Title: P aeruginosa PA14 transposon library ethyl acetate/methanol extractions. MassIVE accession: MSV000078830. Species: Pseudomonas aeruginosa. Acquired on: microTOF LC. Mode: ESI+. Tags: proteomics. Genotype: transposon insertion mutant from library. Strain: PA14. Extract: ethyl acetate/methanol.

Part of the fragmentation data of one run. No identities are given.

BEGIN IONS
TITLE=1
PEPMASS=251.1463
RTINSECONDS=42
98.0621 64
110.0764 99
125.0743 189
166.0590 87
167.1173 285
174.1016 99
178.9370 61
179.0309 79
194.1159 70
195.1113 999
198.9321 64
203.1254 70
209.1377 90
230.9536 73
END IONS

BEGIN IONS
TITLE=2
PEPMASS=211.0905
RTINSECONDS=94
97.9558 160
110.0705 127
117.9323 99
124.9699 144
133.9763 164
142.9911 148
168.0654 999
169.0671 90
181.0664 123
183.0924 111
196.0684 181
197.0623 90
END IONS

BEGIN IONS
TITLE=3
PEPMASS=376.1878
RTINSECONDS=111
70.0688 130
140.1019 120
153.1075 304
181.0939 325
229.1535 999
239.1397 465
240.1460 175
245.0832 257
257.1527 157
294.1825 246
295.1856 130
312.1912 965
313.2018 147
357.1924 137
END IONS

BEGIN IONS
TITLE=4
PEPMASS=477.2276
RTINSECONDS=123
151.0631 153
157.0987 170
159.0778 147
167.0841 144
168.0679 294
214.0535 372
229.1548 999
230.1636 159
235.0722 228
237.1203 476
247.0532 162
249.0979 318
312.1930 170
378.1253 534
END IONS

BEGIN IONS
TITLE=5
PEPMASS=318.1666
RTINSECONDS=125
70.0659 164
120.0826 110
125.0697 232
147.1136 221
153.1007 287
160.0772 144
181.0949 135
199.1234 88
201.1137 86
226.1548 93
227.1171 563
244.1610 281
300.1703 999
301.1664 113
END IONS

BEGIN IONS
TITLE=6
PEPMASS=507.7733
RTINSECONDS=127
110.0731 163
155.0883 239
191.0851 153
217.1198 999
233.0626 146
235.1206 138
237.1156 162
266.1266 304
314.1730 427
345.1656 171
346.1536 138
363.1763 337
473.2301 216
474.2063 304
END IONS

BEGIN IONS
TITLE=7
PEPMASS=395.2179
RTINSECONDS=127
110.0717 697
155.0935 561
209.0916 139
217.1192 585
245.1254 133
248.1184 191
249.1014 449
266.1265 999
267.1302 142
314.1731 152
320.1733 109
321.1892 112
339.2100 117
345.1542 163
END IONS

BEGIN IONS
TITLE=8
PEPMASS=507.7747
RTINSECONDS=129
110.0720 452
155.0896 429
208.1049 215
209.0916 198
217.1176 999
235.1197 299
237.1116 207
266.1235 386
314.1721 927
345.1657 241
346.1544 268
363.1745 456
473.2265 205
474.2114 258
END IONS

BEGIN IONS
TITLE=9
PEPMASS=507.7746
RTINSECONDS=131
70.0674 231
110.0734 396
191.0813 293
208.1068 190
217.1173 999
246.1190 200
266.1263 277
314.1737 619
328.1810 179
345.1700 242
346.1536 269
363.1759 411
474.2066 476
491.2387 179
END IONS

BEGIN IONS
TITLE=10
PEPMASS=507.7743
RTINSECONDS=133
110.0720 401
155.0906 327
181.0963 217
217.1184 999
266.1259 635
272.1372 213
314.1713 923
318.1561 232
328.1832 297
328.6855 245
345.1674 212
346.1500 380
363.1746 400
474.2119 346
END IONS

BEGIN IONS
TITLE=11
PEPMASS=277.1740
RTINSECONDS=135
70.0646 787
84.0475 642
86.0973 216
98.0577 186
130.0491 242
147.0731 235
151.1210 179
169.1322 912
183.1508 997
184.1542 190
211.1427 999
227.1018 447
228.1049 150
244.1260 303
END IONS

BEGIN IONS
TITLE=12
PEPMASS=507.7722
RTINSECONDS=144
86.0955 243
111.0786 255
169.1337 324
217.1173 999
227.1135 226
266.1213 526
267.1186 239
300.1387 259
314.1690 728
328.1711 542
345.1720 303
363.1718 299
364.1824 222
474.2137 692
END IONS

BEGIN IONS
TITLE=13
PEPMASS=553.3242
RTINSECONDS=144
183.1507 151
211.1468 193
212.1022 436
213.0919 136
229.1531 999
230.1207 378
239.1329 170
244.1357 136
267.1322 193
307.1800 141
308.1617 172
309.1518 172
325.1845 227
440.2328 211
END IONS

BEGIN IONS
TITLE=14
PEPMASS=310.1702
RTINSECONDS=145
70.0646 460
71.0701 79
84.0783 105
103.0552 74
104.0539 208
120.0813 533
147.1107 373
153.1053 72
209.1305 135
217.1343 445
218.1345 109
226.1555 121
244.1653 999
300.1683 204
END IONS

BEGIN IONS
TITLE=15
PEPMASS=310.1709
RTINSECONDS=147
70.0654 182
84.0795 176
104.0534 139
120.0827 317
129.1060 79
130.0897 70
131.0491 53
147.1119 366
181.0922 55
217.1339 491
226.1599 182
227.1310 63
244.1670 999
300.1685 144
END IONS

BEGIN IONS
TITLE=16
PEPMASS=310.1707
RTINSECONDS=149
70.0653 166
104.0543 122
120.0822 324
121.0875 109
129.1005 125
130.0862 124
147.1161 293
181.0931 87
209.1313 68
217.1337 254
226.1537 89
244.1659 999
246.1273 68
300.1691 158
END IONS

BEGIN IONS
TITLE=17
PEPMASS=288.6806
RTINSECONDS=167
83.0569 96
92.0597 93
93.0408 119
95.0617 110
110.0739 999
111.0748 104
116.0707 245
157.0715 93
178.1333 561
179.1346 96
206.1308 124
223.1564 488
224.1551 260
251.1574 155
END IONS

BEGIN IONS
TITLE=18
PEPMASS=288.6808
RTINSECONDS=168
69.0694 86
70.0679 264
95.0581 88
104.0394 71
110.0716 999
116.0718 159
162.0915 75
178.1317 431
186.9283 73
202.1040 73
223.1564 632
224.1671 137
249.1413 90
251.1484 195
END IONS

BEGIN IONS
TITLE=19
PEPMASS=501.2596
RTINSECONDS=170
70.0667 146
155.0843 480
183.1506 169
184.0750 261
213.0858 272
217.1352 270
229.0994 363
230.1150 999
233.1307 264
261.1239 317
301.1931 137
337.2233 424
365.2011 156
408.1896 246
END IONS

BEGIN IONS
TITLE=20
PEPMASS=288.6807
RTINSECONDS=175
70.0649 128
71.0700 100
93.0470 88
95.0621 100
110.0704 999
116.0713 114
127.1023 94
169.1335 97
178.1340 588
179.1369 140
182.1143 97
216.1270 100
223.1566 414
251.1496 237
END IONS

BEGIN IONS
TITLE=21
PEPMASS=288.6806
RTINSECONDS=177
70.0661 89
81.0421 66
93.0470 69
95.0614 192
110.0732 999
111.0735 110
116.0708 95
117.0756 62
178.1328 430
179.1374 128
206.1269 140
223.1547 366
233.1411 87
251.1448 89
END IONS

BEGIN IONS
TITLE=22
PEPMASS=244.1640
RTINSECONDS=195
145.0489 287
156.0748 198
158.0558 294
159.0687 999
160.0688 698
168.1073 212
172.0807 390
175.0619 411
181.0409 246
183.0635 267
184.0696 205
186.0928 390
187.0941 205
212.1115 212
END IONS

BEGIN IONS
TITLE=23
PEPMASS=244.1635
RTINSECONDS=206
117.0550 126
155.0651 146
158.0638 171
159.0693 959
160.0726 690
161.0751 158
172.0740 187
174.0598 260
175.0663 126
184.0761 370
186.0889 130
188.0718 118
209.1010 126
244.1668 999
END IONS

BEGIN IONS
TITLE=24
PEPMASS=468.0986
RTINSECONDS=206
159.0510 51
166.0722 58
195.1298 51
207.0568 163
214.1078 45
225.0673 55
244.1684 169
247.0503 999
248.0473 76
255.0444 82
265.0526 76
304.2050 46
337.2423 46
361.8579 46
END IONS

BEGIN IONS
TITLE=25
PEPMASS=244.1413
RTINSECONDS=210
131.0779 235
132.0429 337
146.0500 204
158.0588 280
159.0646 999
160.0715 305
162.0533 547
171.0997 254
172.0721 433
175.0609 547
184.0728 484
186.0884 274
212.1010 331
213.0735 184
END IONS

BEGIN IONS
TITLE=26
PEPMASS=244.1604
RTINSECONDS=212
147.0670 97
156.0746 91
158.0557 195
159.0680 999
172.0753 229
175.0605 578
183.0666 107
184.0741 506
185.0837 119
186.0885 166
192.0699 85
212.0978 116
214.0914 110
242.1536 336
END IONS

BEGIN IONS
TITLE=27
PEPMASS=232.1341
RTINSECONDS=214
129.0499 105
130.9977 84
146.0622 226
147.0717 240
159.0691 351
160.0815 78
168.9843 81
175.0619 999
176.0766 81
183.0704 84
188.9906 121
230.1548 398
END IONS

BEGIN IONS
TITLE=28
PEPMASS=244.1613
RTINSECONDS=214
130.0656 103
158.0637 273
159.0656 999
160.0747 340
168.0741 118
172.0792 109
173.0871 103
183.0704 194
184.0762 377
185.0810 304
198.1011 103
202.0911 109
205.9696 128
242.1610 243
END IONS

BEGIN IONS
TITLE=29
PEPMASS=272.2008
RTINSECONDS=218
143.8921 48
158.0639 46
159.0674 472
172.0767 180
173.0857 71
174.0533 80
184.0757 315
185.0794 120
188.0807 60
198.0921 50
199.0920 61
202.0768 57
270.1856 444
272.2014 999
END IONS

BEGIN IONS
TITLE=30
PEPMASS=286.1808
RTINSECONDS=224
159.0697 507
160.0731 368
161.0830 253
162.0547 348
172.0739 386
173.0871 206
175.0667 259
176.0667 236
184.0762 248
185.0763 259
188.0717 197
210.0974 186
270.1852 575
286.1810 999
END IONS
